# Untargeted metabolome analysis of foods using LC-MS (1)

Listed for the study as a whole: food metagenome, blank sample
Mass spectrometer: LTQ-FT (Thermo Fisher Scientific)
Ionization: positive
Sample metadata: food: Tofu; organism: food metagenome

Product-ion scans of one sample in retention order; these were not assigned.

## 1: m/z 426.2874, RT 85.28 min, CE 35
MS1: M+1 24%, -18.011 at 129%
Mass: 408.1429 409.3040 391.2373 263.2064 411.1844 380.3053 417.9717 281.0749 266.1738 385.0304
Height: 100 21 18 18 13 12 11 11 10 8

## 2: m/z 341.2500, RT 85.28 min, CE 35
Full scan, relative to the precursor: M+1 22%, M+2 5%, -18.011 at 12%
Mass: 325.2755 307.2739
Height: 100 6

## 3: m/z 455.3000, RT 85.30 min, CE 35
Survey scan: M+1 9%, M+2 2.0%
Mass: 436.1971 437.2842 313.3181 393.0735
Height: 100 57 41 5

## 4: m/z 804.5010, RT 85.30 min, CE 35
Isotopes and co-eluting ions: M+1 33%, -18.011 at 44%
Mass: 786.2928 768.4726 645.6255 750.4059 627.4323 787.1808 686.6266 531.4785 668.5022 491.3845
Height: 100 51 32 24 24 19 18 15 13 13

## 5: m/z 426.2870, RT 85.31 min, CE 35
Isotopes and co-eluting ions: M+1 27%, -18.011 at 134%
Mass: 408.2305 409.2201 395.2924 368.2064 382.4113 410.9953 391.1100 281.2321 311.8854
Height: 100 17 12 11 10 9 7 6 6

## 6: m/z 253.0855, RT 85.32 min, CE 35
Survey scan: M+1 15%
Mass: 235.2013 151.0533 217.0752 238.2942 225.0635 207.1056 129.1054 211.1213 155.0101 137.0766
Height: 100 46 22 18 9 9 8 7 6 6

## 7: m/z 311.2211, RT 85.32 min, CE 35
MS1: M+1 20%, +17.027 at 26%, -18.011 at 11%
Mass: 293.1966 275.2344 180.9815
Height: 100 11 7

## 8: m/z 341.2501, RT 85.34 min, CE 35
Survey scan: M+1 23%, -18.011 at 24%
Mass: 323.2319 247.3025
Height: 100 5

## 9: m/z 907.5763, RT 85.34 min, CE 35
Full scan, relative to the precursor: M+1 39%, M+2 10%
Mass: 454.2271 651.3725 889.8341 757.7674 313.1320 721.5125 863.6996 847.6273 659.6138 436.2729
Height: 100 23 22 13 12 11 11 10 8 7

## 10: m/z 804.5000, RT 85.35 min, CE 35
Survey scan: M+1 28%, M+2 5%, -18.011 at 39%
Mass: 786.3789 768.3298 750.4878 668.6890 686.5503 645.6800 663.5673 627.8476 672.0657 787.4821
Height: 100 31 28 15 14 14 10 8 8 7

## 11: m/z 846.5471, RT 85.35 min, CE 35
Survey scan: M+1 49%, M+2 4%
Mass: 830.4835 729.3873 811.2590 829.5283 831.2431 730.5058 689.3541 812.6298 688.3848 732.1973
Height: 100 48 38 33 21 17 17 16 15 13

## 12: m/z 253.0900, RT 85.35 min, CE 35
Mass: 235.1641 151.0537 217.2086 154.9854 208.7614 211.1084 169.0855 238.0750 207.1367 137.1239
Height: 100 63 33 32 24 19 18 13 12 12

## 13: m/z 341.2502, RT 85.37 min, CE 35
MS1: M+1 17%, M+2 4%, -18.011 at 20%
Mass: 323.2420 247.2897
Height: 100 8

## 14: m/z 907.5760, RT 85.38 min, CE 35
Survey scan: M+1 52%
Mass: 454.3074 436.1764 889.5510 313.3193 393.2109 383.3535 555.1863
Height: 100 30 13 8 5 4 4

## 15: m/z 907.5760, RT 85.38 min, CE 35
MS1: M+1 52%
Mass: 454.2974 455.3061 436.3217 890.7123 437.2315 558.4682 720.6904 868.8443 808.7026 822.8110
Height: 100 92 36 31 29 17 11 10 9 9

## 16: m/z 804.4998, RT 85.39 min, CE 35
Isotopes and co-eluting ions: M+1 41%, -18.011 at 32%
Mass: 786.5440 645.4152 663.4177 686.4358 546.5578 785.8690 632.5035 768.3603 373.1786 627.5342
Height: 100 76 40 39 37 36 34 33 31 30

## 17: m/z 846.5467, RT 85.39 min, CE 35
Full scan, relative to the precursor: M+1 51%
Mass: 829.4749 812.5273 830.5010 689.4233 729.4201 730.4595 690.4689 811.5988 831.2725 793.6112
Height: 100 71 71 67 55 41 33 32 20 16

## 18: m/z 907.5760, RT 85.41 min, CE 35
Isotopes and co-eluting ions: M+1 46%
Mass: 454.3170 436.2036 889.5156 845.9135 367.4102 888.8626
Height: 100 27 6 4 4 4

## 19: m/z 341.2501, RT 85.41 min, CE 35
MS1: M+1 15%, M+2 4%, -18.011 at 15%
Mass: 323.2520 247.2315 305.1710
Height: 100 9 5

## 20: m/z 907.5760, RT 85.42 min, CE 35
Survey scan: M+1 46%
Mass: 455.1926 454.1970 436.3752 890.0629 313.2361 719.6949 517.7158 407.1696 730.3055 670.7769
Height: 100 98 30 25 16 14 12 10 10 9

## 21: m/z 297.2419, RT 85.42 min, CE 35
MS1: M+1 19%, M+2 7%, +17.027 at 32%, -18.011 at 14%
Mass: 279.2495 239.0451 197.0127 261.2880 251.0073
Height: 100 12 5 5 4

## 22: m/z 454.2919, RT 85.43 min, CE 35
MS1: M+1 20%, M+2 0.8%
Mass: 437.2251 438.1372 314.3568 315.3465 436.4052 394.2175 395.0805
Height: 100 98 28 21 12 9 7

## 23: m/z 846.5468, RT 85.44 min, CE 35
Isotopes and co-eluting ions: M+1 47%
Mass: 828.5020 728.4623 688.4357 810.5471 792.5842
Height: 100 55 50 49 10

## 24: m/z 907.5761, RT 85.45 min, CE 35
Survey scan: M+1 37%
Mass: 455.2612 454.2626 821.1981 890.6849 844.5024 579.6768 759.1879 870.2318 436.2859 889.8802
Height: 100 92 32 29 27 21 20 11 11 11

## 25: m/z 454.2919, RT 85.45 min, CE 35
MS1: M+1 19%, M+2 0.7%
Mass: 437.1567 438.1797 314.3249 315.3494 313.2820
Height: 100 55 29 18 8

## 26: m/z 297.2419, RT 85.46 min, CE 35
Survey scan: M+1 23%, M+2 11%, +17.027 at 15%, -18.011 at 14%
Mass: 279.1635 239.1734 197.1050 194.9696
Height: 100 10 6 5

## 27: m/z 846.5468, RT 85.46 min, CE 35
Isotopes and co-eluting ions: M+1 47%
Mass: 829.4496 830.5450 811.4628 729.6417 812.6487 730.6006 689.7261 688.7055 831.4096 517.3020
Height: 100 94 66 64 56 54 32 31 23 21

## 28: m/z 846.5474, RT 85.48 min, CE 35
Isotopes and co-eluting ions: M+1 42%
Mass: 828.5341 810.4313 688.4843 728.4495 792.4185
Height: 100 53 45 32 10

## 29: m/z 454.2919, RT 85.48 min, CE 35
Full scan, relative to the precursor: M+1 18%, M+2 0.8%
Mass: 438.1867 437.1863 315.3380 314.2651 313.2362 436.3309
Height: 100 66 39 37 16 11

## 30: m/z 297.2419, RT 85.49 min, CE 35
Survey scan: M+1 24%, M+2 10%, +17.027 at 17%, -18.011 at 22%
Mass: 279.1647 239.2029 237.2402 196.9839 183.0348 261.2143
Height: 100 10 5 5 5 4

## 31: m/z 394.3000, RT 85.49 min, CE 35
Mass: 341.3215 377.0544 376.1584 331.2479 353.2574 313.1323 294.1404 321.3304 314.2331 271.1666
Height: 100 59 43 19 18 17 15 14 9 9

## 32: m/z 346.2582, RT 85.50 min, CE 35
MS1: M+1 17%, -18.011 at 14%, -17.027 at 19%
Mass: 328.1517 328.8781 297.2151 293.1885 183.0635 279.1936 311.2697 235.2320 286.2474 310.3593
Height: 100 32 23 23 22 21 17 13 13 12

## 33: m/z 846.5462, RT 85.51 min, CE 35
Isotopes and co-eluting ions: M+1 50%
Mass: 828.6411 810.4697 728.4240 688.4902 827.9633 792.4631
Height: 100 68 59 58 17 16

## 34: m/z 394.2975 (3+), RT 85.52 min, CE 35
Mass: 341.3200 376.1937 327.3266 385.4292 284.2336 335.4631 271.2543 377.2504 306.1646 345.3005
Height: 100 77 30 22 21 20 19 17 15 13

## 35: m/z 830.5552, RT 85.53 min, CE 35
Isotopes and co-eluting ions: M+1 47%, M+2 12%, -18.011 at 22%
Mass: 812.7077 756.3277 729.3661 795.7670 672.5034 270.1745 777.4774 535.1270 775.0190 793.9622
Height: 100 96 77 61 57 55 51 50 49 46

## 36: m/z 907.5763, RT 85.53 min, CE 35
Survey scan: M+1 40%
Mass: 456.3206 879.5856 438.1501 454.1844 891.4874 585.2899 535.4486 579.5929 455.3124 846.3463
Height: 100 69 66 65 61 53 46 44 41 39

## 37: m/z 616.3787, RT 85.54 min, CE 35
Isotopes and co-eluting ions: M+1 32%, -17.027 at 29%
Mass: 599.1556 541.2128 483.1901 367.2597 598.0780 425.1032 381.2856 323.2136
Height: 100 37 19 13 10 9 4 4

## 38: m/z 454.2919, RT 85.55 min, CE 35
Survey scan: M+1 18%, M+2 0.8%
Mass: 436.2520 313.3313 393.1952
Height: 100 43 5

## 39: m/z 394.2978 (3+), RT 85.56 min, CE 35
Mass: 376.3182 341.1971 323.3905 296.5758 257.1030 192.6921 377.3458 463.4019 324.3042 207.3016
Height: 100 98 24 20 15 13 12 10 10 9

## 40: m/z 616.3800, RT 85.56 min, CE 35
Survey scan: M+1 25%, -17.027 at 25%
Mass: 599.2263 541.1600 483.2048 367.1984 424.9544 497.1962 251.2697 555.1669
Height: 100 32 19 13 9 5 4 4

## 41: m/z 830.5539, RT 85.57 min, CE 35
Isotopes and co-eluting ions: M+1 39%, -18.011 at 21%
Mass: 812.4981 773.7861 734.2714 365.4501 649.6461 571.7219 772.7167 642.9207 730.4157 688.5237
Height: 100 27 24 20 16 12 11 11 11 7

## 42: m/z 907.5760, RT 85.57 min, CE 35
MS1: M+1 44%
Mass: 455.1776 456.2775 454.0982 581.4589 827.4592 368.2938 847.9349 852.6221 879.5427 469.4496
Height: 100 75 39 26 23 20 20 18 17 16

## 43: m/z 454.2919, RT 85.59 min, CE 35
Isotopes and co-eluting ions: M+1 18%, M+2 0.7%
Mass: 436.1862 313.3683 393.2043
Height: 100 40 5

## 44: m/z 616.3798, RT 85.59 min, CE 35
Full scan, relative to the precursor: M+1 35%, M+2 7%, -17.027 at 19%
Mass: 599.1146 541.0667 483.0562 367.3900 323.2279 425.1354 465.4156 251.1719
Height: 100 33 29 8 7 6 5 5

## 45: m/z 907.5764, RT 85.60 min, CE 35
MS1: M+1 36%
Mass: 455.3947 454.3217 314.2869 456.3541 891.8226 848.0731 579.3470 563.8177 879.0280 301.3175
Height: 100 64 38 37 34 18 13 13 13 12

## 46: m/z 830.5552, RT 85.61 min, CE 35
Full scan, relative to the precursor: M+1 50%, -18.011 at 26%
Mass: 812.1826 785.9485 525.0638 351.4353 672.3599 794.4184 769.2508 813.2932 802.1516 690.3024
Height: 100 75 63 50 41 41 26 18 16 16

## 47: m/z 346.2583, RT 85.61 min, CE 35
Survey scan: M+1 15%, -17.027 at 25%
Mass: 328.2955 293.2454 329.1580 310.2003 279.1188 253.2619 275.2463 225.1306 233.0860 319.2268
Height: 100 33 28 28 25 22 19 12 11 11

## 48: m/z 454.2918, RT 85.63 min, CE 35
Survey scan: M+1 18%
Mass: 436.1835 313.3589 393.1915
Height: 100 43 5

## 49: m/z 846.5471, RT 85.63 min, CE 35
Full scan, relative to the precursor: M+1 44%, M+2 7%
Mass: 828.4819 829.5184 688.4543 811.5354 728.4558 810.4816 689.5889 729.5378 793.3856 792.5182
Height: 100 94 64 61 58 57 34 30 20 9

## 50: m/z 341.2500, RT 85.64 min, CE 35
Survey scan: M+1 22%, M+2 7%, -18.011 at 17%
Mass: 325.2344 307.2583 301.1559
Height: 100 5 5

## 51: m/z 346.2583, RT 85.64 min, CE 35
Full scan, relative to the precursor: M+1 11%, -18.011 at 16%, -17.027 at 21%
Mass: 328.2403 329.0667 261.1052 310.1590 293.2506 297.0742 251.2871 311.0476 275.0850 215.2563
Height: 100 27 21 18 18 18 14 13 13 12

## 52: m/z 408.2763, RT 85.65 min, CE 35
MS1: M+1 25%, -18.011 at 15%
Mass: 341.2485 362.1327 358.8918 190.9862 372.2346 187.1748 271.2293 373.2598 147.9904 243.0953
Height: 100 27 21 17 17 15 14 14 12 12

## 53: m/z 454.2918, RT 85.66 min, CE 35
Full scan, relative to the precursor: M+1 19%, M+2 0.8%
Mass: 436.2057 313.3229 437.2715 314.3046
Height: 100 44 25 9

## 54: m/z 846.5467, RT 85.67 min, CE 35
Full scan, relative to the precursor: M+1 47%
Mass: 828.6000 688.4444 829.4879 810.4483 728.5011 811.5136 689.4860 729.3853 793.7067 792.4401
Height: 100 85 72 69 52 45 44 33 10 7

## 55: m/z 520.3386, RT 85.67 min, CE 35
Mass: 502.4996 184.0608 166.9866
Height: 100 61 5

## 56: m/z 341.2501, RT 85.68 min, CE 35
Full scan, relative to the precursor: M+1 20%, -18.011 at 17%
Mass: 325.2809 307.2941
Height: 100 9

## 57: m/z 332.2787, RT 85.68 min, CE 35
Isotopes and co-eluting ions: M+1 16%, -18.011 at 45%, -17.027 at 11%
Mass: 313.9334 315.0662 261.0068 279.3454 249.0561 127.0010 111.0557 283.1139 302.0113 296.9379
Height: 100 94 31 24 22 22 20 19 19 17

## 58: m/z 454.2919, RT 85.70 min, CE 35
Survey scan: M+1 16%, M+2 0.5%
Mass: 436.1993 313.3393 437.2366
Height: 100 40 12

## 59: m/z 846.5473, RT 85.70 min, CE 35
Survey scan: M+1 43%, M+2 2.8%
Mass: 829.5657 828.5108 688.4631 810.4554 811.4573 689.5231 728.3079 729.4409 792.4313 793.5658
Height: 100 97 66 62 62 51 43 40 15 14

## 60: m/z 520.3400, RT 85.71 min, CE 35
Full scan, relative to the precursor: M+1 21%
Mass: 502.4529 183.9923 271.2147 503.2450
Height: 100 60 8 5

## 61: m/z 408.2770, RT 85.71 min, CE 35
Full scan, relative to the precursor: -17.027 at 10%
Mass: 341.3441 323.1634 390.9782 390.3507 183.0445 147.8419 377.3580 359.1654 301.2350 279.2026
Height: 100 58 44 36 22 17 15 13 13 11

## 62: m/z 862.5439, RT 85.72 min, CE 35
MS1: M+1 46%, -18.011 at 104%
Mass: 762.4953 844.3085 826.2334 744.3984 710.5103 322.0069 801.5411 722.6694 800.6136 688.9128
Height: 100 89 42 23 22 22 21 20 19 18

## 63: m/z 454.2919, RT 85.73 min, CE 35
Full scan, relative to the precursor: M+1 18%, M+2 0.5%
Mass: 436.1920 313.2809 437.1657 393.1478
Height: 100 41 30 4

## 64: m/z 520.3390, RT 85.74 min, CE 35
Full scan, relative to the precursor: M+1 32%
Mass: 502.4268 184.0935 503.3176
Height: 100 72 5

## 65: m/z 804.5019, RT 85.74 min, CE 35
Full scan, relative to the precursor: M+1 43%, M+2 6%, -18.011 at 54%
Mass: 786.4146 654.4333 672.2900 768.5114 750.7029 531.5017 645.2723 627.5256 750.0587 668.5256
Height: 100 72 38 30 17 17 12 11 10 10

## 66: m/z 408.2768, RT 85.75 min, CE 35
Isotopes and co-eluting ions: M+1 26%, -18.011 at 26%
Mass: 390.1927 341.2414 391.0635 323.3290 358.7731 243.1422 373.0553 271.2779 209.2123 257.2800
Height: 100 67 60 42 29 16 16 13 12 12

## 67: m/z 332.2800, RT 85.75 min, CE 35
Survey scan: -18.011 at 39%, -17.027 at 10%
Mass: 315.0752 314.1463 301.0221 265.0355 283.1371 278.7603 243.1243 296.1600 227.9211 127.0004
Height: 100 83 64 49 27 26 24 21 20 19

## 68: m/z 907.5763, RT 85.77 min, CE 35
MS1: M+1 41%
Mass: 454.3654 436.2784 629.6594 875.1893 817.2762 453.6511 614.2647 316.2082
Height: 100 12 7 7 6 6 5 5

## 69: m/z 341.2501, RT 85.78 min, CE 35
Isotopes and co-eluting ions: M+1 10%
Mass: 323.3463
Height: 100

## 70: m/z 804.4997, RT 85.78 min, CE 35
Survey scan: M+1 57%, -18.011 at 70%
Mass: 786.4689 768.3842 654.4831 645.4271 672.4243 686.5273 750.4567 531.5294 627.4929 609.6511
Height: 100 79 73 42 24 22 13 11 10 10

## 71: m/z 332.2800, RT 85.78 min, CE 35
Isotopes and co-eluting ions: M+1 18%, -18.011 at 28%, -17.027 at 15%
Mass: 315.0574 314.2833 279.1924 296.6830 183.1170 197.1366 152.9857 179.9797 276.3303 163.1110
Height: 100 81 60 53 49 34 33 31 24 23

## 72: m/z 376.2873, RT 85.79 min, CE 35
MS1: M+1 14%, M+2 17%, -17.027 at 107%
Mass: 341.2093 359.0938 358.0938 344.8309 327.1661 151.1781 323.1470 341.8848 305.2845 240.8089
Height: 100 50 22 22 17 12 10 8 6 5

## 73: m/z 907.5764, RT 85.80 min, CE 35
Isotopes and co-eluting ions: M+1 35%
Mass: 454.2190 436.3524 845.8100 720.6882 889.6237 750.4008 878.2742 748.4443 821.5578 735.8384
Height: 100 31 12 10 10 8 8 7 6 6

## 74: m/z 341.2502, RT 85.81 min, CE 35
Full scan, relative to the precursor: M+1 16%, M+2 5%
Mass: 323.2584 247.2294
Height: 100 7

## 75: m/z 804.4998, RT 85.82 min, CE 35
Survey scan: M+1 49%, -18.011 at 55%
Mass: 786.3151 654.4080 768.4313 672.4072 627.4074 750.4688 645.4850 609.3709 663.3603 531.5039
Height: 100 63 51 31 23 20 20 19 17 14

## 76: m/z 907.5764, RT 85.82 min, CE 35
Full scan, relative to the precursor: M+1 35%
Mass: 454.1765 455.1255 635.9146 819.3681 891.2838 745.0891 838.8512 870.3965 671.5340 787.0934
Height: 100 61 35 33 32 20 12 8 8 7

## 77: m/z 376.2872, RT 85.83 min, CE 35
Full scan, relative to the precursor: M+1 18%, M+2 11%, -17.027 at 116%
Mass: 341.3016 358.3589 359.0944 327.0993 345.2395 305.1659 277.2581 304.2222 209.2040 121.0251
Height: 100 34 32 32 17 11 11 10 8 8

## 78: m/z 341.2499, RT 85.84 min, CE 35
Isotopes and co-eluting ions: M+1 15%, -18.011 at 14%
Mass: 323.2948 247.2827 305.2928 245.1841
Height: 100 7 5 4

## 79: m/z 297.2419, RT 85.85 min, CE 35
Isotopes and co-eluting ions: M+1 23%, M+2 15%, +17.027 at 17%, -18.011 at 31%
Mass: 279.2185 239.0622
Height: 100 13

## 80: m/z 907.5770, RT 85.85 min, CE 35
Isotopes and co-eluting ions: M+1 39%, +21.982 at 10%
Mass: 454.2214 341.1397 691.3437 847.5202 561.8106 863.4950 807.5224 313.1898 436.3143 549.2220
Height: 100 45 27 25 22 20 20 19 10 9

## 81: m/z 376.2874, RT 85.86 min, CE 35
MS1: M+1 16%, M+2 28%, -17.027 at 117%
Mass: 341.1019 359.1952 326.8861 341.7940 323.0808 333.0779 263.0042 225.2745 365.2766 366.9059
Height: 100 47 26 12 11 11 7 7 6 6

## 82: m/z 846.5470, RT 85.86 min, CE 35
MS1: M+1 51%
Mass: 830.6006 829.6745 689.4779 811.5292 690.5134 730.6755 831.5291 688.6476 812.4802 510.4670
Height: 100 47 40 39 29 21 18 17 17 12

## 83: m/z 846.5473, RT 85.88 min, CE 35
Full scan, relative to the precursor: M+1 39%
Mass: 828.5994 688.4971 810.5215 728.4977 827.9457 792.5704
Height: 100 74 56 37 20 17

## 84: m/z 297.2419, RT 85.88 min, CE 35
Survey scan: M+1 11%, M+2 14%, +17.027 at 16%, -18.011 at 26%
Mass: 279.2677 239.2138 197.0520
Height: 100 11 5

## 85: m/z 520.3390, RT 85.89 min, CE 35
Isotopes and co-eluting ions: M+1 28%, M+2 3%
Mass: 503.4189 184.0630 502.4109 185.0897
Height: 100 67 64 13

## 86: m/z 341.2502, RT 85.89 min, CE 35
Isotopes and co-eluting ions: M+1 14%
Mass: 325.1970 307.3175
Height: 100 5

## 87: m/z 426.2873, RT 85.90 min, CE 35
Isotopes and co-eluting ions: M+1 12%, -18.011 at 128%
Mass: 408.1526 390.0603 245.2758 416.9119 409.1186 385.2509 384.4409 208.9918 391.0749 395.1988
Height: 100 24 19 15 14 12 11 9 9 8

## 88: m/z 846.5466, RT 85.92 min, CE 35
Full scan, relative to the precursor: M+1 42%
Mass: 828.5120 810.5035 688.5143 728.4147 792.5297 746.5024
Height: 100 76 55 45 15 5

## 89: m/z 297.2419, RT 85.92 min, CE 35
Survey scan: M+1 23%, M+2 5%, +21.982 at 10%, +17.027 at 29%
Mass: 279.2281 239.0514 196.9884
Height: 100 14 6

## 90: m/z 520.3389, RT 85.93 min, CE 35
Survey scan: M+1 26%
Mass: 503.4169 184.0562 502.3862 185.0185
Height: 100 56 30 9

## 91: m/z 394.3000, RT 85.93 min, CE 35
Mass: 376.1771 341.3514 359.1069 261.2133 350.2773 344.9601 133.9331 363.4337 316.3528 377.2804
Height: 100 70 55 45 38 37 25 23 22 20

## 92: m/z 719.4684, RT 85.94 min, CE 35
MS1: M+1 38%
Mass: 389.3502 621.5651 353.2852 607.5069 409.2709 333.1437 637.3235 351.3840 701.2690 561.5500
Height: 100 94 79 77 45 38 29 28 26 19

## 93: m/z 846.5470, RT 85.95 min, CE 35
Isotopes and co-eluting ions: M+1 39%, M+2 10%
Mass: 828.4982 688.5343 810.5308 728.5118 792.4050 746.5799
Height: 100 79 67 48 8 4

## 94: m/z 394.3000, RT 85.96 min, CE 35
Mass: 376.3988 341.3622 348.2860 307.0344 386.1622 177.1677 358.1264 353.0010 363.0308 366.2666
Height: 100 91 46 28 27 26 25 21 16 16

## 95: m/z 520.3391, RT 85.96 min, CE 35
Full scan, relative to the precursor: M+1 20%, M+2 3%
Mass: 503.4077 184.0840 502.4124 185.0642 377.1991 504.4827
Height: 100 67 26 17 5 5

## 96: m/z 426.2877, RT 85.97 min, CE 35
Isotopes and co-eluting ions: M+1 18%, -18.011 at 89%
Mass: 408.1570 409.3182 366.4203 390.1122 380.2421 281.2501 275.3103 422.3708 297.9627 410.9609
Height: 100 42 18 16 15 12 10 10 9 8

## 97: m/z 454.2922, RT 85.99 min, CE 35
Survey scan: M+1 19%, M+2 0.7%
Mass: 436.1802 313.3267
Height: 100 39

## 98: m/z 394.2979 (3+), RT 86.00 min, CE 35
Mass: 243.3465 176.6993 306.4494 341.2474 153.3757 322.9216 195.0727 902.7200 348.7785 377.4372
Height: 100 86 82 78 77 75 65 64 54 51

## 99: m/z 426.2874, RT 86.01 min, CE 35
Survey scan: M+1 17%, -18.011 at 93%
Mass: 408.2394 223.1390 265.2392 385.1482 409.0665 380.3957 356.9626 302.3398 312.0750 313.0601
Height: 100 18 16 15 13 11 9 9 7 7

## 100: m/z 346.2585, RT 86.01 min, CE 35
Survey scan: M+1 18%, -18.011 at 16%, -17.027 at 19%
Mass: 329.0732 328.1309 279.2647 251.1050 293.1183 253.0959 310.0216 239.1735 311.0310 315.3109
Height: 100 93 69 51 46 42 39 39 37 28

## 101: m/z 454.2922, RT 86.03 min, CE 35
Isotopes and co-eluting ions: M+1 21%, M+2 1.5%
Mass: 436.2856 313.2742 435.5340 393.2301
Height: 100 45 7 4

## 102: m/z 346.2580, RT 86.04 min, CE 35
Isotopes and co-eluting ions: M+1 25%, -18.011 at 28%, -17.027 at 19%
Mass: 327.9695 329.0047 279.3133 293.3554 310.8096 151.0694 327.1061 138.9890 193.0576 281.1765
Height: 100 88 74 73 66 30 26 24 24 22

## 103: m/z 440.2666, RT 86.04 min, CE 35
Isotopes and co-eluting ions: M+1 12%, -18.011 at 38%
Mass: 422.2014 421.1725 404.4465 259.1946 405.1169 276.2039 235.2745 386.9950 423.2562 180.9791
Height: 100 45 41 26 25 16 15 14 14 13

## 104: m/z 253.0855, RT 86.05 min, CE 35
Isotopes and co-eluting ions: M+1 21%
Mass: 235.2216 151.0763 253.0840 217.1381 225.1316 197.0761 137.1323 155.1046 199.1623 235.9020
Height: 100 42 39 39 34 16 13 12 12 10

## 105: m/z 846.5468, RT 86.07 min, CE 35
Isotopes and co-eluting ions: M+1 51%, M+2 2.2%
Mass: 829.5305 828.4688 688.4481 811.4800 689.5040 729.5424 810.5350 728.5215 793.5076 747.3995
Height: 100 90 81 78 55 54 43 35 21 7

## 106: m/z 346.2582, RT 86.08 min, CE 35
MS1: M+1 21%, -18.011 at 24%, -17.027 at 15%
Mass: 328.3283 314.8466 329.3830 311.3669 253.3180 274.8815 279.2884 297.2049 170.9226 326.6553
Height: 100 34 29 19 17 12 12 11 11 9

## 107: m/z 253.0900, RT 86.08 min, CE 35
Mass: 235.0981 151.0015 225.0057 217.1687 206.8855 195.1483 175.0510 231.8122 154.9647 197.1237
Height: 100 33 23 12 10 8 8 8 8 7

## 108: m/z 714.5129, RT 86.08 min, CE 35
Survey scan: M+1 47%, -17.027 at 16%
Mass: 630.3168 675.8307 264.7669 585.3064 423.2665 582.3545 696.8901 672.9097 428.0670 309.2933
Height: 100 77 64 60 57 55 53 38 23 22

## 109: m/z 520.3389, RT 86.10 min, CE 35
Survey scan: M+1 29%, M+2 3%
Mass: 502.4048 184.0834
Height: 100 75

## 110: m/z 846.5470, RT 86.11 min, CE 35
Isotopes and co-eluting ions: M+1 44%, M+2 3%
Mass: 829.6032 811.4865 728.4443 689.6275 828.5216 688.2436 729.1246 792.5107 810.2815 714.2979
Height: 100 69 61 59 58 56 44 43 42 28

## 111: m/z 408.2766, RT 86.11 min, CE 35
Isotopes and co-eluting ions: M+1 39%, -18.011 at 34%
Mass: 390.7857 323.3433 341.2467 355.1352 173.0576 362.0467 359.2662 367.1342 372.7569 205.1928
Height: 100 41 28 21 19 15 15 14 13 10

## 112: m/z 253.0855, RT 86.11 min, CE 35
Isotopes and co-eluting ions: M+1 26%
Mass: 235.2413 151.0953 232.1995 217.1871 207.1127 210.9796 197.1420 225.2400 169.0638 192.9439
Height: 100 45 22 18 15 14 10 10 8 7

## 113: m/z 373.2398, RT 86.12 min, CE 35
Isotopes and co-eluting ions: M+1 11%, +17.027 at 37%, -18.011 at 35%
Mass: 355.2345 279.2643 281.2563 299.2194 354.1399 311.2975 342.2689 146.9747 355.9216 186.8520
Height: 100 19 15 10 9 9 8 7 6 5

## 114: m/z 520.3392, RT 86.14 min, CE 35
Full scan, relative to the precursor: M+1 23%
Mass: 502.4272 184.0825
Height: 100 73

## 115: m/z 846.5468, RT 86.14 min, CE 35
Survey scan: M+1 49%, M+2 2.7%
Mass: 828.5279 829.5482 810.5446 688.4724 689.4859 728.5678 811.6331 729.6130 793.5122 792.6218
Height: 100 80 67 54 52 48 42 24 9 8

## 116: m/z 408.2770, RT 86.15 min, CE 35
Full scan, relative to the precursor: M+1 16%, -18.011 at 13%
Mass: 390.2412 341.3006 391.0441 359.1817 373.0103 367.0070 264.9691 217.2672 142.8739 398.7873
Height: 100 64 49 36 34 31 22 20 19 18

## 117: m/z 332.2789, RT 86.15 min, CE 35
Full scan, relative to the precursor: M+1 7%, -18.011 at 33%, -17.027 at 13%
Mass: 314.2180 296.9789 300.7349 295.9689 315.2552 209.1809 279.2975 283.1739 237.2671 290.9310
Height: 100 81 69 62 54 52 46 45 43 37

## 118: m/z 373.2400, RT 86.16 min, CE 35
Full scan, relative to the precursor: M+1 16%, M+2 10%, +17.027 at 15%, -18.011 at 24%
Mass: 355.3120 337.1302 311.1172 133.0440 265.1342 282.2126 261.2440 331.8978 172.8433 214.9719
Height: 100 18 10 9 6 6 5 5 5 4
